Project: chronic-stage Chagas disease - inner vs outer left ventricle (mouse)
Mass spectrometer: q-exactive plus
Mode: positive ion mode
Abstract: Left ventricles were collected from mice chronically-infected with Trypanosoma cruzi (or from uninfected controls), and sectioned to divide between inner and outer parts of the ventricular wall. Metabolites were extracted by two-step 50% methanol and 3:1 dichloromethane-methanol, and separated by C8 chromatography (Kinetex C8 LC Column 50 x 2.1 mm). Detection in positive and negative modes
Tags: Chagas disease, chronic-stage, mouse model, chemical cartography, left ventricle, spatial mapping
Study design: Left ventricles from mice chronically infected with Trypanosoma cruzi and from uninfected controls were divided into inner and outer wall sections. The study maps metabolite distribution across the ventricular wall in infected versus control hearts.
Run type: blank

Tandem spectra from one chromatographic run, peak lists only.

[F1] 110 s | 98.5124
|MZ|INTENSITY|
|---:|---:|
|55.935|21|
|56.965|290|
|70.066|51|
|71.050|31|
|72.938|128|
|77.999|113|
|87.004|1000|
|90.948|93|
|96.010|104|

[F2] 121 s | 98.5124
|MZ|INTENSITY|
|---:|---:|
|56.965|499|
|70.066|54|
|72.938|148|
|77.999|144|
|87.004|1000|
|90.948|91|
|96.010|93|

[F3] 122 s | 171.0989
|MZ|INTENSITY|
|---:|---:|
|72.938|33|
|78.997|34|
|80.993|54|
|90.904|385|
|97.008|36|
|99.004|327|
|104.009|59|
|107.951|35|
|108.914|37|
|117.070|39|
|122.019|1000|
|130.966|33|
|131.085|34|
|131.930|251|
|132.004|412|
|149.940|477|
|149.959|73|
|150.014|899|

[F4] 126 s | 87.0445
|MZ|INTENSITY|
|---:|---:|
|50.053|16|
|50.998|16|
|59.050|146|
|69.034|45|
|87.044|1000|

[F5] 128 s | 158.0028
|MZ|INTENSITY|
|---:|---:|
|70.066|42|
|78.997|258|
|97.008|705|
|106.992|695|
|112.076|60|
|120.024|23|
|125.003|1000|
|130.008|38|
|148.018|40|
|158.003|21|

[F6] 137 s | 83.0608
|MZ|INTENSITY|
|---:|---:|
|55.018|21|
|55.055|418|
|71.030|26|
|83.061|1000|

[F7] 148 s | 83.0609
|MZ|INTENSITY|
|---:|---:|
|55.055|679|
|56.050|27|
|71.075|87|
|83.061|1000|

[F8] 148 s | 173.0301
|MZ|INTENSITY|
|---:|---:|
|56.965|67|
|72.081|66|
|78.998|27|
|80.993|54|
|90.904|132|
|97.008|29|
|99.004|333|
|104.009|55|
|117.070|33|
|122.019|1000|
|131.085|42|
|131.930|95|
|132.004|425|
|136.070|30|
|145.035|76|
|149.940|133|
|150.014|942|
|173.030|137|

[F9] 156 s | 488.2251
|MZ|INTENSITY|
|---:|---:|
|91.055|65|
|258.994|206|
|260.001|54|
|263.997|36|
|277.005|314|
|278.012|92|
|291.020|23|
|365.142|162|
|383.156|176|
|401.166|939|
|406.172|55|
|419.177|1000|
|424.183|209|
|437.186|102|
|442.193|275|
|447.198|40|
|465.216|27|

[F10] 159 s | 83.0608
|MZ|INTENSITY|
|---:|---:|
|55.055|409|
|56.956|48|
|71.033|207|
|83.061|1000|

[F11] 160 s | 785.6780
|MZ|INTENSITY|
|---:|---:|
|57.071|22|
|58.066|336|
|62.061|42|
|184.073|37|
|212.237|25|
|230.247|1000|
|459.488|113|

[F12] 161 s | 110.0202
|MZ|INTENSITY|
|---:|---:|
|72.938|58|
|77.999|123|
|87.004|1000|
|90.948|29|
|96.010|140|
|110.020|45|

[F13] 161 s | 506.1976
|MZ|INTENSITY|
|---:|---:|
|116.972|306|
|116.984|188|
|131.000|314|
|140.000|116|
|191.036|164|
|194.023|206|
|205.052|119|
|218.060|271|
|232.075|185|
|260.107|135|
|297.008|161|
|311.024|117|
|419.137|220|
|424.142|263|
|437.148|325|
|442.155|1000|
|460.165|631|
|465.171|480|

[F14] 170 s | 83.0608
|MZ|INTENSITY|
|---:|---:|
|55.055|265|
|69.532|477|
|73.177|38|
|73.454|39|
|80.216|38|
|83.061|1000|

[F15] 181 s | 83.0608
|MZ|INTENSITY|
|---:|---:|
|55.055|114|
|56.050|96|
|83.061|1000|

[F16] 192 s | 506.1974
|MZ|INTENSITY|
|---:|---:|
|86.097|491|
|116.972|406|
|116.984|241|
|131.000|302|
|143.000|164|
|194.023|197|
|204.044|143|
|205.052|159|
|218.059|298|
|232.075|181|
|297.007|153|
|311.023|137|
|419.137|254|
|424.143|405|
|437.150|346|
|442.155|1000|
|460.165|783|
|465.170|740|

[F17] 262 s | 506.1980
|MZ|INTENSITY|
|---:|---:|
|116.972|419|
|116.984|281|
|131.000|287|
|191.036|163|
|194.023|175|
|205.052|132|
|218.059|260|
|232.076|181|
|246.091|170|
|260.106|185|
|297.007|136|
|311.025|150|
|419.138|191|
|424.142|299|
|437.148|331|
|442.154|1000|
|460.165|699|
|465.171|876|

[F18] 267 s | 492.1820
|MZ|INTENSITY|
|---:|---:|
|116.972|289|
|116.984|143|
|131.000|216|
|191.037|111|
|193.015|142|
|194.023|205|
|205.052|202|
|208.039|108|
|217.054|104|
|218.060|168|
|232.076|175|
|246.091|173|
|260.106|155|
|410.125|190|
|423.135|140|
|428.139|1000|
|446.150|611|
|451.155|735|

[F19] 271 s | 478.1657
|MZ|INTENSITY|
|---:|---:|
|116.972|373|
|116.985|103|
|131.000|151|
|181.015|150|
|191.036|120|
|193.016|141|
|194.023|145|
|204.045|95|
|205.052|209|
|218.060|183|
|219.067|147|
|232.075|167|
|246.091|92|
|396.115|149|
|414.123|1000|
|432.134|635|
|437.139|880|
|478.166|113|

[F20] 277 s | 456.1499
|MZ|INTENSITY|
|---:|---:|
|62.930|253|
|89.060|37|
|103.956|142|
|121.966|1000|
|131.086|86|
|144.982|608|
|200.997|86|
|213.033|89|
|250.065|37|
|264.080|85|
|273.958|43|
|278.096|85|
|287.974|77|
|301.990|37|
|317.026|81|
|331.042|100|
|345.055|140|
|374.095|44|

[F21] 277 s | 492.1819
|MZ|INTENSITY|
|---:|---:|
|116.972|351|
|116.984|174|
|131.000|226|
|181.015|117|
|191.037|121|
|193.015|138|
|194.023|163|
|205.052|196|
|217.055|103|
|218.060|176|
|219.068|103|
|232.075|176|
|246.092|162|
|410.127|207|
|423.134|194|
|428.140|1000|
|446.150|620|
|451.155|873|

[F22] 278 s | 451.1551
|MZ|INTENSITY|
|---:|---:|
|89.060|1000|
|116.972|328|
|116.985|185|
|131.000|216|
|133.086|447|
|177.112|134|
|193.016|125|
|205.053|184|
|218.060|145|
|232.075|149|
|246.091|117|
|260.107|114|
|283.175|255|
|410.131|118|
|423.135|199|
|428.139|646|
|446.149|435|
|451.156|445|

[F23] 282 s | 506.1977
|MZ|INTENSITY|
|---:|---:|
|116.972|443|
|116.984|238|
|131.000|388|
|191.037|142|
|194.024|191|
|205.052|156|
|218.060|248|
|232.075|230|
|246.091|141|
|260.107|200|
|297.009|172|
|311.024|162|
|419.137|156|
|424.143|300|
|437.149|294|
|442.155|1000|
|460.165|667|
|465.170|875|

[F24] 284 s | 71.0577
|MZ|INTENSITY|
|---:|---:|
|54.035|396|
|63.341|46|
|71.061|1000|

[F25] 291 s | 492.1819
|MZ|INTENSITY|
|---:|---:|
|116.972|386|
|116.984|162|
|131.000|238|
|181.015|144|
|193.016|108|
|194.023|197|
|205.052|215|
|208.039|107|
|218.060|225|
|232.075|168|
|246.091|156|
|260.106|121|
|297.007|110|
|410.126|187|
|423.133|179|
|428.139|1000|
|446.150|688|
|451.155|830|

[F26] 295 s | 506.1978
|MZ|INTENSITY|
|---:|---:|
|116.972|413|
|116.984|234|
|131.000|308|
|191.036|155|
|194.023|234|
|205.052|168|
|208.039|143|
|218.060|282|
|232.076|178|
|246.091|180|
|260.106|178|
|311.023|127|
|419.137|170|
|424.143|267|
|437.150|316|
|442.155|1000|
|460.165|653|
|465.170|845|

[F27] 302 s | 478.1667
|MZ|INTENSITY|
|---:|---:|
|116.972|380|
|116.984|125|
|131.000|170|
|181.015|167|
|191.037|114|
|193.016|139|
|194.023|171|
|205.052|165|
|217.052|106|
|218.060|182|
|219.068|129|
|232.076|157|
|246.090|106|
|396.110|147|
|414.123|1000|
|432.134|672|
|437.140|741|
|478.168|123|

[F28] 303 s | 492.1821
|MZ|INTENSITY|
|---:|---:|
|116.972|350|
|116.985|162|
|131.000|202|
|181.015|148|
|191.036|140|
|193.015|146|
|194.023|172|
|205.052|218|
|207.031|116|
|208.039|110|
|218.060|187|
|232.075|175|
|246.091|146|
|410.128|183|
|423.134|159|
|428.139|1000|
|446.150|710|
|451.155|841|

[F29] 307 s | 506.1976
|MZ|INTENSITY|
|---:|---:|
|116.972|309|
|116.984|219|
|131.000|283|
|191.036|152|
|194.024|210|
|205.052|123|
|218.060|203|
|232.076|178|
|246.091|158|
|260.107|160|
|297.008|119|
|311.025|141|
|419.139|193|
|424.143|232|
|437.149|264|
|442.155|1000|
|460.165|577|
|465.171|731|

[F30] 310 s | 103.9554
|MZ|INTENSITY|
|---:|---:|
|58.066|57|
|60.081|284|
|62.930|1000|
|103.956|23|

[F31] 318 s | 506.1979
|MZ|INTENSITY|
|---:|---:|
|116.972|435|
|116.985|240|
|131.000|307|
|140.000|130|
|191.037|182|
|194.024|236|
|205.052|169|
|208.039|121|
|218.060|247|
|232.076|191|
|246.091|165|
|260.107|138|
|419.139|182|
|424.144|278|
|437.150|293|
|442.155|1000|
|460.166|654|
|465.171|807|

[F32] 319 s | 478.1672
|MZ|INTENSITY|
|---:|---:|
|116.972|393|
|116.984|167|
|131.000|158|
|191.036|134|
|193.015|118|
|194.023|169|
|205.053|215|
|207.031|111|
|217.052|108|
|218.060|150|
|219.067|153|
|232.075|139|
|233.083|133|
|246.091|122|
|396.112|168|
|414.124|1000|
|432.134|631|
|437.139|810|

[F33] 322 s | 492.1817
|MZ|INTENSITY|
|---:|---:|
|116.972|347|
|116.984|157|
|131.000|202|
|181.015|110|
|191.037|117|
|193.016|131|
|194.024|177|
|205.052|214|
|208.039|121|
|218.060|190|
|232.075|160|
|246.091|161|
|311.025|114|
|410.126|182|
|423.134|199|
|428.139|1000|
|446.150|688|
|451.155|896|

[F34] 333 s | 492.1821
|MZ|INTENSITY|
|---:|---:|
|116.972|346|
|116.984|151|
|131.000|256|
|181.015|158|
|191.037|121|
|193.015|130|
|194.023|181|
|205.052|206|
|207.031|121|
|218.060|218|
|232.075|158|
|246.092|139|
|311.025|127|
|410.128|213|
|423.134|192|
|428.139|1000|
|446.150|594|
|451.155|760|

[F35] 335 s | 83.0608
|MZ|INTENSITY|
|---:|---:|
|55.055|113|
|56.050|795|
|83.061|1000|

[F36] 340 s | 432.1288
|MZ|INTENSITY|
|---:|---:|
|51.941|61|
|68.943|70|
|89.060|66|
|91.054|23|
|102.948|26|
|105.070|20|
|117.070|23|
|133.086|28|
|220.990|21|
|270.973|25|
|391.100|130|
|409.113|1000|
|423.095|76|
|432.128|437|

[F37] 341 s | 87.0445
|MZ|INTENSITY|
|---:|---:|
|59.050|100|
|69.034|99|
|70.020|160|
|87.044|1000|

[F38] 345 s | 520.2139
|MZ|INTENSITY|
|---:|---:|
|116.972|305|
|116.985|300|
|131.000|374|
|143.000|165|
|191.037|149|
|194.024|233|
|218.060|252|
|232.075|198|
|246.091|143|
|297.008|186|
|311.024|145|
|415.144|194|
|433.154|344|
|438.159|376|
|451.165|410|
|456.171|1000|
|474.181|531|
|479.187|569|

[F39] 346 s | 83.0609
|MZ|INTENSITY|
|---:|---:|
|55.055|250|
|56.050|140|
|83.061|1000|

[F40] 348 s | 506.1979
|MZ|INTENSITY|
|---:|---:|
|116.972|341|
|116.985|218|
|131.000|310|
|191.036|143|
|194.024|182|
|205.052|148|
|218.060|248|
|232.075|182|
|246.091|120|
|260.107|142|
|297.008|139|
|311.024|123|
|419.138|232|
|424.144|282|
|437.149|304|
|442.155|1000|
|460.166|528|
|465.171|438|

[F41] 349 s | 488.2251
|MZ|INTENSITY|
|---:|---:|
|91.055|69|
|105.070|26|
|258.994|222|
|260.002|58|
|277.005|303|
|278.013|78|
|291.020|24|
|300.021|28|
|365.143|134|
|383.155|194|
|401.166|1000|
|406.172|77|
|419.177|910|
|424.184|245|
|437.187|92|
|442.193|255|
|447.203|41|
|465.215|38|

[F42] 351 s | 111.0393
|MZ|INTENSITY|
|---:|---:|
|78.999|57|
|88.005|1000|
|97.010|526|
|106.015|31|

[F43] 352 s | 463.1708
|MZ|INTENSITY|
|---:|---:|
|72.936|75|
|91.053|257|
|105.068|169|
|117.068|73|
|131.084|98|
|177.000|99|
|178.979|117|
|377.086|115|
|379.102|73|
|395.097|182|
|397.112|406|
|399.128|250|
|417.139|724|
|422.144|312|
|435.149|369|
|440.155|1000|
|458.166|163|
|463.171|274|

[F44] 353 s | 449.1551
|MZ|INTENSITY|
|---:|---:|
|72.936|53|
|91.053|228|
|105.068|128|
|131.083|71|
|177.000|80|
|178.979|95|
|281.098|57|
|363.071|65|
|365.086|54|
|381.081|130|
|383.097|275|
|385.112|80|
|403.121|413|
|408.127|236|
|421.132|251|
|426.139|1000|
|444.149|157|
|449.155|302|

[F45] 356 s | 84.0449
|MZ|INTENSITY|
|---:|---:|
|55.055|7|
|56.050|270|
|67.055|11|
|84.045|1000|

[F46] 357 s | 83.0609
|MZ|INTENSITY|
|---:|---:|
|55.055|245|
|55.077|21|
|56.050|49|
|62.965|22|
|83.061|1000|

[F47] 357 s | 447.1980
|MZ|INTENSITY|
|---:|---:|
|91.054|93|
|105.069|28|
|258.994|179|
|260.002|74|
|277.005|279|
|278.013|114|
|326.146|34|
|365.142|127|
|383.156|205|
|392.161|50|
|401.166|1000|
|403.673|30|
|406.174|50|
|419.177|604|
|424.136|30|
|424.187|141|
|437.188|57|
|442.193|120|

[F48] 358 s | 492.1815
|MZ|INTENSITY|
|---:|---:|
|116.972|283|
|116.985|160|
|131.000|212|
|180.008|100|
|181.016|122|
|193.016|123|
|194.024|131|
|205.052|154|
|218.060|189|
|232.076|115|
|246.091|100|
|405.121|105|
|405.168|161|
|410.126|169|
|423.133|154|
|428.138|1000|
|446.148|554|
|451.154|453|

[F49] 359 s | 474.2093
|MZ|INTENSITY|
|---:|---:|
|91.055|60|
|258.994|158|
|260.002|42|
|263.997|21|
|277.005|238|
|278.012|72|
|351.127|91|
|353.181|23|
|369.138|106|
|387.150|614|
|392.154|49|
|405.161|1000|
|410.167|189|
|423.171|107|
|428.177|262|
|433.185|37|
|451.138|34|
|451.194|25|

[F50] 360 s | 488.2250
|MZ|INTENSITY|
|---:|---:|
|258.994|196|
|260.002|48|
|263.997|27|
|277.004|291|
|278.013|71|
|291.020|33|
|365.142|130|
|383.155|184|
|401.166|948|
|406.173|64|
|419.177|1000|
|424.183|212|
|437.186|110|
|442.193|243|
|447.203|32|
|465.212|29|

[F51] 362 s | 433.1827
|MZ|INTENSITY|
|---:|---:|
|258.994|214|
|260.002|80|
|277.005|312|
|278.013|103|
|295.015|25|
|351.127|123|
|369.139|165|
|378.145|67|
|387.150|859|
|392.156|46|
|405.161|1000|
|410.122|35|
|410.167|137|
|423.172|74|
|428.178|169|

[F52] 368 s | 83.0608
|MZ|INTENSITY|
|---:|---:|
|55.055|238|
|56.050|19|
|71.014|34|
|83.061|1000|

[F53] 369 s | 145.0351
|MZ|INTENSITY|
|---:|---:|
|62.930|414|
|103.956|174|
|121.966|1000|
|122.019|194|

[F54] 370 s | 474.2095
|MZ|INTENSITY|
|---:|---:|
|91.054|23|
|258.994|141|
|260.001|24|
|277.004|235|
|278.013|63|
|351.129|87|
|369.140|87|
|387.150|644|
|392.157|48|
|405.161|1000|
|410.167|183|
|423.171|137|
|428.177|220|
|451.141|60|

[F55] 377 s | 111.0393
|MZ|INTENSITY|
|---:|---:|
|57.935|21|
|78.999|38|
|87.004|94|
|88.005|1000|
|97.010|560|
|106.015|34|

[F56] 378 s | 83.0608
|MZ|INTENSITY|
|---:|---:|
|55.018|10|
|55.055|233|
|60.958|12|
|71.030|27|
|83.061|1000|

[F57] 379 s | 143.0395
|MZ|INTENSITY|
|---:|---:|
|56.943|237|
|57.943|129|
|60.987|107|
|72.938|217|
|73.938|135|
|78.997|177|
|90.948|114|
|91.948|76|
|97.008|324|
|102.013|144|
|113.964|166|
|114.965|301|
|118.967|130|
|120.024|1000|
|125.023|59|
|131.974|39|
|132.977|76|
|138.034|301|

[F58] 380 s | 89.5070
|MZ|INTENSITY|
|---:|---:|
|55.935|54|
|70.992|21|
|71.930|21|
|72.081|74|
|72.938|389|
|74.998|41|
|77.999|133|
|87.004|1000|

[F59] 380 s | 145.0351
|MZ|INTENSITY|
|---:|---:|
|62.930|400|
|78.997|20|
|103.956|170|
|121.966|1000|
|122.019|288|

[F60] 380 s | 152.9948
|MZ|INTENSITY|
|---:|---:|
|70.942|863|
|83.050|30|
|88.953|273|
|106.963|20|
|111.968|1000|
|129.979|271|
|152.995|59|

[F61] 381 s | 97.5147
|MZ|INTENSITY|
|---:|---:|
|55.055|30|
|55.935|60|
|56.943|226|
|56.965|1000|
|70.066|112|
|72.938|188|
|86.007|70|
|90.948|36|

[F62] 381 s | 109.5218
|MZ|INTENSITY|
|---:|---:|
|70.047|42|
|72.938|56|
|77.999|91|
|86.007|34|
|87.004|1000|
|96.010|103|

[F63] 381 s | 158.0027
|MZ|INTENSITY|
|---:|---:|
|60.987|21|
|70.066|39|
|74.938|21|
|78.997|285|
|97.008|708|
|106.992|699|
|111.968|67|
|112.076|45|
|112.112|32|
|115.964|22|
|116.968|21|
|120.024|38|
|125.002|1000|
|129.979|26|
|130.008|67|
|148.018|71|
|158.003|22|

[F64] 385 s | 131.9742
|MZ|INTENSITY|
|---:|---:|
|60.987|31|
|72.938|29|
|78.997|56|
|80.993|48|
|86.097|267|
|87.045|22|
|90.904|256|
|97.008|136|
|99.004|582|
|104.009|42|
|108.914|33|
|122.019|1000|

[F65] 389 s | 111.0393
|MZ|INTENSITY|
|---:|---:|
|78.999|48|
|87.004|85|
|88.005|1000|
|97.010|512|
|106.015|30|

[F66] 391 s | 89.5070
|MZ|INTENSITY|
|---:|---:|
|55.935|50|
|71.930|22|
|72.938|345|
|77.999|152|
|87.004|1000|

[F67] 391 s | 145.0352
|MZ|INTENSITY|
|---:|---:|
|62.930|406|
|78.998|21|
|97.008|34|
|103.956|161|
|121.966|1000|
|122.019|294|

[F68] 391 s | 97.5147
|MZ|INTENSITY|
|---:|---:|
|55.055|29|
|55.935|59|
|56.943|280|
|56.965|1000|
|70.066|90|
|70.942|57|
|72.938|248|
|74.998|32|
|77.002|54|
|86.007|397|
|88.953|47|
|90.948|50|
|95.012|30|

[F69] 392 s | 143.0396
|MZ|INTENSITY|
|---:|---:|
|56.943|556|
|57.943|371|
|60.987|73|
|72.938|623|
|73.938|433|
|78.997|165|
|90.948|360|
|91.948|183|
|97.008|340|
|102.013|121|
|113.964|448|
|114.966|763|
|118.968|112|
|120.024|1000|
|125.023|50|
|131.975|87|
|132.977|207|
|138.034|176|

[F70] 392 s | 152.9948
|MZ|INTENSITY|
|---:|---:|
|70.942|844|
|83.050|37|
|88.953|271|
|106.963|21|
|111.968|1000|
|129.979|281|
|152.995|32|

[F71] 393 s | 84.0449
|MZ|INTENSITY|
|---:|---:|
|55.055|9|
|56.050|262|
|67.055|6|
|69.058|7|
|84.045|1000|

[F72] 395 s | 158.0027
|MZ|INTENSITY|
|---:|---:|
|54.948|69|
|70.066|35|
|70.942|108|
|78.997|272|
|88.953|64|
|97.008|707|
|106.992|708|
|111.968|371|
|112.076|57|
|112.112|25|
|115.964|22|
|116.967|27|
|125.003|1000|
|129.979|119|
|130.008|33|
|139.963|33|
|148.018|29|
|158.003|24|

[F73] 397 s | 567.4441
|MZ|INTENSITY|
|---:|---:|
|52.065|52|
|69.898|108|
|69.903|321|
|81.029|56|
|84.982|53|
|89.060|1000|
|127.088|51|
|133.086|623|
|177.111|108|
|271.854|51|
|310.991|67|
|371.228|94|
|375.142|70|
|516.236|67|

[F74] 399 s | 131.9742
|MZ|INTENSITY|
|---:|---:|
|60.987|41|
|69.070|22|
|72.938|33|
|78.998|74|
|80.993|72|
|86.097|269|
|90.904|413|
|97.008|109|
|99.004|602|
|104.009|49|
|108.914|35|
|113.964|27|
|122.019|1000|
